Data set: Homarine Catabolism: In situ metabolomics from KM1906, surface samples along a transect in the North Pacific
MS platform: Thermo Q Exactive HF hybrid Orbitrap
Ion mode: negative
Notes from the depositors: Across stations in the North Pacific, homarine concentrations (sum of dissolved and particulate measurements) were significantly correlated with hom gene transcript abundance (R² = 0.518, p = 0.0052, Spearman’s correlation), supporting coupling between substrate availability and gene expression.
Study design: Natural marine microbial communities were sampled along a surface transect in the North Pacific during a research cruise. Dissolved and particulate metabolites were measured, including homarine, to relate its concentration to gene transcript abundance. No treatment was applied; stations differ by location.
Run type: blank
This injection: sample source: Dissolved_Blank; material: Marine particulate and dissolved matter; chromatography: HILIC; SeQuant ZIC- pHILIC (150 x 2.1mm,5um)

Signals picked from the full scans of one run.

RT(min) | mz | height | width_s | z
9.17 | 150.066 | 2.6e5 | 6 | -
9.17 | 159.067 | 2.6e5 | 6 | -
9.17 | 186.078 | 2.1e5 | 8 | -
9.17 | 147.067 | 1.8e5 | 15 | -
9.17 | 175.062 | 1.7e5 | 5 | -
9.17 | 162.067 | 1.7e5 | 13 | -
9.17 | 198.078 | 1.3e5 | 8 | -
9.17 | 121.099 | 1.2e5 | 8 | -
9.17 | 149.046 | 1.0e5 | 12 | -
9.17 | 137.035 | 8.7e4 | 10 | -
9.17 | 161.045 | 8.7e4 | 22 | -
9.17 | 110.024 | 8.3e4 | 11 | -
9.17 | 121.040 | 8.0e4 | 10 | -
9.17 | 225.089 | 7.6e4 | 10 | -
9.17 | 98.966 | 6.4e4 | 12 | -
9.17 | 170.027 | 6.3e4 | 18 | -
9.17 | 63.961 | 5.3e4 | 14 | -
9.17 | 188.093 | 4.7e4 | 8 | -
9.19 | 288.909 | 1.6e5 | 19 | -
9.19 | 209.934 | 8.5e4 | 21 | -
9.19 | 166.050 | 7.4e4 | 7 | -
9.20 | 96.969 | 1.3e5 | 24 | -
9.20 | 227.048 | 9.5e4 | 18 | -
9.20 | 135.035 | 7.0e4 | 28 | -
9.22 | 135.044 | 7.0e4 | 9 | -
9.22 | 215.082 | 6.0e4 | 10 | -
9.23 | 143.034 | 9.4e4 | 25 | -
9.23 | 177.981 | 5.2e4 | 6 | -
9.25 | 168.050 | 7.1e4 | 18 | -
9.25 | 184.938 | 6.0e4 | 5 | -
9.27 | 436.859 | 5.2e4 | 9 | -
9.28 | 239.140 | 6.2e4 | 6 | -
9.30 | 61.001 | 2.8e5 | 8 | -
9.30 | 187.097 | 8.1e4 | 19 | -
9.30 | 298.914 | 5.2e4 | 19 | -
9.31 | 95.024 | 9.5e4 | 8 | -
9.31 | 293.176 | 7.2e4 | 33 | -
9.31 | 125.035 | 5.8e4 | 10 | -
9.31 | 123.763 | 4.0e4 | 7 | -
9.33 | 364.890 | 7.5e4 | 14 | -
9.33 | 71.013 | 7.2e4 | 11 | -
9.33 | 136.936 | 6.9e4 | 22 | -
9.34 | 212.131 | 1.1e5 | 15 | -
9.34 | 227.044 | 1.0e5 | 33 | -
9.34 | 177.981 | 5.8e4 | 7 | -
9.36 | 204.913 | 5.7e4 | 16 | -
9.36 | 137.035 | 5.4e4 | 8 | -
9.38 | 82.040 | 2.6e5 | 7 | -
9.38 | 68.013 | 2.5e5 | 5 | -
9.38 | 148.051 | 1.8e5 | 8 | -
9.38 | 111.055 | 1.5e5 | 7 | -
9.38 | 97.040 | 1.0e5 | 9 | -
9.38 | 212.240 | 9.1e4 | 9 | -
9.38 | 110.035 | 8.9e4 | 12 | -
9.39 | 61.017 | 3.0e5 | 10 | -
9.39 | 118.040 | 2.3e5 | 6 | -
9.39 | 414.876 | 7.6e4 | 23 | -
9.39 | 135.970 | 6.6e4 | 8 | -
9.41 | 72.992 | 5.6e4 | 13 | -
9.42 | 199.170 | 7.0e4 | 4 | -
9.44 | 178.962 | 7.9e4 | 10 | -
9.44 | 143.071 | 6.6e4 | 20 | -
9.44 | 262.908 | 5.8e4 | 10 | -
9.44 | 109.941 | 4.5e4 | 7 | -
9.45 | 88.003 | 1.6e5 | 21 | -
9.45 | 222.927 | 4.7e4 | 6 | -
9.55 | 358.881 | 8.7e4 | 26 | -
9.55 | 146.097 | 6.2e4 | 7 | -
9.56 | 61.998 | 2.8e5 | 30 | -
9.56 | 112.998 | 8.5e4 | 63 | -
9.56 | 101.023 | 7.9e4 | 46 | -
9.56 | 100.039 | 6.5e4 | 11 | -
9.56 | 96.008 | 5.7e4 | 9 | -
9.58 | 210.059 | 2.6e5 | 24 | -
9.58 | 87.008 | 7.0e4 | 10 | -
9.58 | 168.050 | 6.5e4 | 6 | -
9.58 | 135.970 | 4.7e4 | 5 | -
9.58 | 114.934 | 4.1e4 | 9 | -
9.59 | 114.019 | 1.0e5 | 7 | -
9.61 | 120.056 | 3.0e5 | 5 | -
9.61 | 148.051 | 2.8e5 | 7 | -
9.61 | 150.066 | 2.2e5 | 7 | -
9.61 | 108.019 | 1.1e5 | 7 | -
9.61 | 87.019 | 1.1e5 | 17 | -
9.61 | 94.997 | 3.5e4 | 9 | -
9.63 | 77.968 | 1.7e5 | 183 | -
9.63 | 99.044 | 6.8e4 | 9 | -
9.64 | 134.035 | 2.8e5 | 9 | -
9.64 | 95.024 | 2.7e5 | 6 | -
9.64 | 123.055 | 2.7e5 | 7 | -
9.64 | 130.040 | 2.7e5 | 5 | -
9.64 | 171.067 | 2.5e5 | 10 | -
9.64 | 82.029 | 2.5e5 | 8 | -
9.64 | 121.051 | 2.5e5 | 10 | -
9.64 | 111.055 | 2.4e5 | 10 | -
9.64 | 124.051 | 2.4e5 | 7 | -
9.64 | 186.078 | 2.4e5 | 7 | -
9.64 | 110.035 | 2.3e5 | 13 | -
9.64 | 118.040 | 2.2e5 | 7 | -
9.64 | 107.024 | 2.2e5 | 7 | -
9.64 | 133.051 | 2.2e5 | 9 | -
9.64 | 159.066 | 1.9e5 | 7 | -
9.64 | 86.024 | 1.9e5 | 9 | -
9.64 | 99.019 | 1.3e5 | 9 | -
9.64 | 98.024 | 1.2e5 | 28 | -
9.64 | 161.046 | 1.0e5 | 5 | -
9.64 | 152.035 | 9.7e4 | 62 | -
9.64 | 122.071 | 6.9e4 | 17 | -
9.66 | 93.019 | 7.8e4 | 16 | -
9.66 | 95.984 | 5.9e4 | 13 | -
9.69 | 212.018 | 1.3e5 | 27 | -
9.69 | 178.962 | 6.4e4 | 9 | -
9.70 | 61.037 | 6.7e4 | 17 | -
9.70 | 221.023 | 6.4e4 | 7 | -
9.72 | 341.023 | 1.1e5 | 13 | -
9.72 | 115.003 | 6.1e4 | 8 | -
9.72 | 293.176 | 5.9e4 | 6 | -
9.73 | 199.170 | 8.0e4 | 50 | -
9.73 | 71.013 | 7.2e4 | 11 | -
9.75 | 221.154 | 5.7e4 | 16 | -
9.77 | 136.936 | 8.1e4 | 17 | -
9.77 | 173.961 | 7.2e4 | 17 | -
9.78 | 354.996 | 1.6e5 | 16 | -
9.80 | 177.991 | 2.6e5 | 18 | -
9.80 | 215.082 | 5.3e4 | 9 | -
9.80 | 100.039 | 5.1e4 | 12 | -
9.81 | 227.048 | 9.2e4 | 23 | -
9.83 | 190.991 | 1.5e5 | 20 | -
9.83 | 157.988 | 9.2e4 | 6 | -
9.83 | 394.859 | 6.0e4 | 7 | -
9.83 | 123.827 | 5.6e4 | 31 | -
9.86 | 413.049 | 2.3e5 | 15 | -
9.86 | 376.977 | 2.0e5 | 14 | -
9.86 | 177.981 | 1.6e5 | 12 | -
9.86 | 256.237 | 8.8e4 | 38 | -
9.86 | 294.904 | 7.6e4 | 8 | -
9.86 | 135.035 | 7.1e4 | 39 | -
9.86 | 210.932 | 5.3e4 | 10 | -
9.87 | 212.235 | 2.1e5 | 11 | -
9.87 | 61.036 | 8.9e4 | 51 | -
9.87 | 88.003 | 7.9e4 | 23 | -
9.87 | 302.966 | 7.7e4 | 10 | -
9.87 | 95.028 | 7.5e4 | 12 | -
9.87 | 61.970 | 7.2e4 | 6 | -
9.87 | 204.913 | 6.7e4 | 25 | -
9.87 | 222.926 | 6.3e4 | 12 | -
9.89 | 156.951 | 7.1e4 | 25 | -
9.91 | 61.998 | 2.8e5 | 56 | -
9.91 | 212.240 | 1.4e5 | 17 | -
9.91 | 74.024 | 7.5e4 | 12 | -
9.91 | 93.017 | 4.6e4 | 8 | -
9.92 | 131.035 | 2.2e5 | 6 | -
9.92 | 150.066 | 1.2e5 | 11 | -
9.92 | 173.082 | 7.1e4 | 4 | -
9.92 | 87.008 | 4.8e4 | 9 | -
9.92 | 113.060 | 4.5e4 | 16 | -
9.95 | 146.024 | 4.7e4 | 6 | -
9.97 | 227.045 | 9.7e4 | 13 | -
9.97 | 93.008 | 8.6e4 | 11 | -
9.97 | 90.009 | 8.3e4 | 11 | -
9.98 | 195.906 | 8.1e4 | 106 | -
9.98 | 137.035 | 7.5e4 | 7 | -
9.98 | 473.283 | 5.6e4 | 10 | -
9.98 | 63.961 | 4.4e4 | 6 | -
10.02 | 212.132 | 1.4e5 | 68 | -
10.02 | 314.874 | 7.7e4 | 13 | -
10.03 | 251.995 | 1.8e5 | 14 | -
10.03 | 186.078 | 1.2e5 | 16 | -
10.03 | 122.035 | 1.1e5 | 10 | -
10.03 | 177.078 | 1.0e5 | 10 | -
10.03 | 107.024 | 9.8e4 | 16 | -
10.03 | 101.023 | 9.7e4 | 10 | -
10.03 | 121.040 | 7.5e4 | 9 | -
10.03 | 146.097 | 6.5e4 | 16 | -
10.05 | 93.033 | 2.2e5 | 6 | -
10.05 | 94.931 | 9.4e4 | 20 | -
10.05 | 157.988 | 7.4e4 | 10 | -
10.06 | 205.996 | 8.5e4 | 12 | -
10.06 | 117.018 | 8.5e4 | 14 | -
10.08 | 232.009 | 1.3e5 | 14 | -
10.08 | 291.988 | 8.7e4 | 16 | -
10.08 | 184.991 | 8.0e4 | 14 | -
10.08 | 272.883 | 6.7e4 | 14 | -
10.08 | 143.071 | 5.4e4 | 12 | -
10.08 | 221.154 | 5.0e4 | 11 | -
10.08 | 123.781 | 3.9e4 | 7 | -
10.10 | 403.978 | 2.7e5 | 17 | -
10.11 | 85.028 | 2.2e5 | 28 | -
10.11 | 212.017 | 1.3e5 | 22 | -
10.11 | 136.936 | 7.6e4 | 23 | -
10.11 | 161.045 | 7.0e4 | 21 | -
10.11 | 283.630 | 6.9e4 | 93 | -
10.11 | 312.012 | 5.7e4 | 13 | -
10.13 | 61.001 | 2.8e5 | 6 | -
10.13 | 170.996 | 7.7e4 | 9 | -
10.13 | 298.914 | 5.7e4 | 7 | -
10.14 | 93.017 | 6.8e4 | 15 | -
10.14 | 249.970 | 5.9e4 | 16 | -
10.16 | 414.876 | 8.6e4 | 19 | -
10.16 | 334.894 | 4.0e4 | 7 | -
